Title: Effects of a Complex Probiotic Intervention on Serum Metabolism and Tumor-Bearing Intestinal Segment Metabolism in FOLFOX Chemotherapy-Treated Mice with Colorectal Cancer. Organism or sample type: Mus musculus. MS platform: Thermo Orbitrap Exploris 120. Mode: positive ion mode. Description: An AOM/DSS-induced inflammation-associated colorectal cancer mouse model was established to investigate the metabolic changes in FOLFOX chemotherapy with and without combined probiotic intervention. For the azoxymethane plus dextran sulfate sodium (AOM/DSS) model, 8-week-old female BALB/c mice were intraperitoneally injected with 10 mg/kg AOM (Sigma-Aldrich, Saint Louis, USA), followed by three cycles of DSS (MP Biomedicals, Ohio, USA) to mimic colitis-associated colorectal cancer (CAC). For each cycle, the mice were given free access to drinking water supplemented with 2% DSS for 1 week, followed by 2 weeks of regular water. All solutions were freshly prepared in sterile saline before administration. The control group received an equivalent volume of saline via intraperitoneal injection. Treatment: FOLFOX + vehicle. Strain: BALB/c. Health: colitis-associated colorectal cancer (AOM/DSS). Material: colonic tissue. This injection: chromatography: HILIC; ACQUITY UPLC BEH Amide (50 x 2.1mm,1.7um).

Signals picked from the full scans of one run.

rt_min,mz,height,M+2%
3.54,330.190,1.7e5,-
3.54,186.912,1.7e5,-
3.54,102.001,1.5e5,-
3.54,156.113,1.2e5,-
3.55,120.065,1.3e6,-
3.55,217.129,1.2e6,-
3.55,174.087,9.8e5,-
3.55,263.076,3.6e5,-
3.55,71.060,3.3e5,-
3.55,189.970,3.2e5,-
3.55,164.029,3.1e5,-
3.55,145.108,2.9e5,-
3.55,102.128,2.3e5,-
3.55,74.006,2.0e5,-
3.55,160.108,1.7e5,-
3.55,204.032,1.7e5,-
3.55,338.901,1.4e5,-
3.55,113.082,1.3e5,-
3.55,400.989,1.1e5,-
3.56,231.108,1.6e5,-
3.56,128.082,1.0e5,-
3.57,93.082,1.4e6,-
3.57,92.098,1.2e6,-
3.57,80.049,1.6e5,-
3.57,215.139,1.5e5,-
3.57,105.068,1.5e5,-
3.57,359.203,1.3e5,-
3.57,109.102,1.2e5,-
3.57,187.107,9.4e4,-
3.57,143.092,9.3e4,-
3.58,318.191,5.8e5,-
3.58,164.930,3.4e5,-
3.58,295.025,2.7e5,-
3.58,203.114,2.6e5,-
3.58,261.119,1.5e5,-
3.58,145.097,1.5e5,-
3.60,244.075,1.3e6,-
3.60,261.101,9.2e5,-
3.60,253.014,5.6e5,-
3.60,283.083,4.5e5,-
3.60,273.043,3.2e5,-
3.60,318.986,2.6e5,-
3.60,379.007,2.4e5,-
3.60,247.128,2.0e5,-
3.60,262.128,1.3e5,-
3.60,745.420,1.3e5,-
3.61,107.967,9.6e5,-
3.61,288.228,8.5e5,-
3.61,213.022,4.8e5,-
3.61,255.097,3.1e5,-
3.61,231.170,2.8e5,-
3.61,297.999,2.2e5,-
3.61,174.112,1.4e5,-
3.62,95.060,9.7e5,-
3.62,276.018,2.9e5,-
3.62,360.201,2.8e5,-
3.62,101.071,2.8e5,-
3.62,131.081,1.9e5,-
3.62,175.082,1.5e5,-
3.62,304.198,1.4e5,-
3.62,381.982,1.3e5,-
3.62,268.988,1.2e5,-
3.62,168.113,1.1e5,-
3.62,358.021,9.1e4,-
3.62,360.995,9.1e4,-
3.62,302.145,9.0e4,-
3.63,202.166,3.9e5,-
3.63,259.140,3.9e5,-
3.63,316.175,3.1e5,-
3.63,207.014,3.1e5,-
3.63,234.046,2.4e5,-
3.63,206.152,2.4e5,-
3.63,359.091,2.1e5,-
3.63,301.151,2.1e5,-
3.63,190.082,2.1e5,-
3.63,148.074,2.0e5,-
3.63,212.064,1.9e5,-
3.63,310.999,1.4e5,-
3.63,238.999,1.3e5,-
3.63,418.190,1.2e5,-
3.63,389.214,1.0e5,-
3.63,208.156,1.0e5,-
3.63,255.978,9.5e4,-
3.63,113.084,9.2e4,-
3.64,176.128,1.5e6,-
3.64,304.175,9.0e5,-
3.64,216.063,1.9e5,-
3.64,228.996,1.8e5,-
3.64,318.065,1.7e5,-
3.64,114.077,1.5e5,-
3.64,172.133,1.3e5,-
3.64,251.049,1.0e5,-
3.64,199.006,9.8e4,-
3.65,345.188,1.2e5,-
3.65,92.070,9.2e4,-
3.65,234.991,9.0e4,-
3.67,177.024,1.1e6,-
3.67,171.087,7.2e5,-
3.67,169.058,6.0e5,-
3.67,406.132,5.7e5,-
3.67,150.014,4.3e5,-
3.67,184.979,3.8e5,-
3.67,214.112,2.5e5,-
3.67,218.150,2.3e5,-
3.67,228.000,1.5e5,-
3.67,117.077,1.4e5,-
3.67,103.123,1.1e5,-
3.67,173.092,1.1e5,-
3.67,192.944,9.8e4,-
3.68,178.107,4.9e5,-
3.68,245.150,4.4e5,-
3.68,260.160,4.3e5,-
3.68,289.187,2.2e5,-
3.68,422.106,1.6e5,-
3.68,189.134,1.3e5,-
3.68,355.154,1.3e5,-
3.68,232.016,1.0e5,-
3.69,578.305,4.8e5,-
3.69,442.277,2.8e5,-
3.69,300.202,2.2e5,-
3.69,197.139,1.5e5,-
3.69,114.091,1.4e5,-
3.69,119.083,1.4e5,-
3.69,81.045,1.2e5,-
3.69,158.012,1.1e5,-
3.69,159.162,1.1e5,-
3.69,351.200,1.1e5,-
3.69,232.165,1.1e5,-
3.69,174.160,1.0e5,-
3.70,362.095,1.3e6,-
3.70,284.106,1.3e6,-
3.70,329.218,1.2e6,-
3.70,404.130,1.1e6,-
3.70,414.186,1.0e6,-
3.70,386.120,8.7e5,-
3.70,448.143,7.9e5,-
3.70,432.222,7.9e5,-
3.70,384.064,7.5e5,-
3.70,125.001,6.3e5,-
3.70,434.127,5.7e5,-
3.70,360.124,4.4e5,-
3.70,400.052,4.0e5,-
3.70,407.117,4.0e5,-
3.70,440.060,3.9e5,-
3.70,378.070,2.9e5,-
3.70,450.047,2.5e5,-
3.70,387.051,2.4e5,-
3.70,356.077,2.0e5,-
3.70,340.100,2.0e5,-
3.70,682.388,1.6e5,-
3.70,167.011,1.4e5,-
3.70,345.213,1.4e5,-
3.70,199.001,1.2e5,-
3.70,215.223,1.2e5,-
3.70,330.202,9.6e4,-
3.71,523.179,1.2e6,-
3.71,266.076,1.1e6,-
3.71,274.187,8.8e5,-
3.71,282.050,6.2e5,-
3.71,189.123,5.8e5,-
3.71,244.094,4.3e5,-
3.71,400.195,3.9e5,-
3.71,86.096,3.7e5,-
3.71,381.043,3.3e5,-
3.71,448.234,2.9e5,-
3.71,225.100,2.8e5,-
3.71,188.993,1.9e5,-
3.71,557.341,1.5e5,-
3.71,359.228,1.3e5,-
3.71,188.082,9.3e4,-
3.72,225.207,1.3e6,-
3.72,286.151,9.7e5,-
3.72,357.225,3.9e5,-
3.72,275.134,2.8e5,-
3.72,142.035,2.1e5,-
3.72,302.146,1.6e5,-
3.72,373.219,1.3e5,-
3.72,218.186,1.2e5,-
3.72,119.118,1.1e5,-
3.72,208.181,1.1e5,-
3.72,141.138,1.0e5,-
3.73,106.050,8.2e5,-
3.73,103.123,1.5e5,-
3.73,115.086,1.2e5,-
3.73,416.225,1.1e5,-
3.75,172.083,3.1e5,-
3.75,220.066,1.9e5,-
3.75,345.004,1.5e5,-
3.75,159.113,1.4e5,-
3.75,192.998,1.2e5,-
3.75,243.655,9.6e4,-
3.75,147.069,9.5e4,-
3.76,216.063,1.4e6,-
3.76,260.027,1.3e6,-
3.76,276.001,2.8e5,-
3.76,298.187,2.1e5,-
3.76,216.134,1.8e5,-
3.76,195.003,1.7e5,-
3.76,318.166,1.5e5,-
3.76,168.077,1.5e5,-
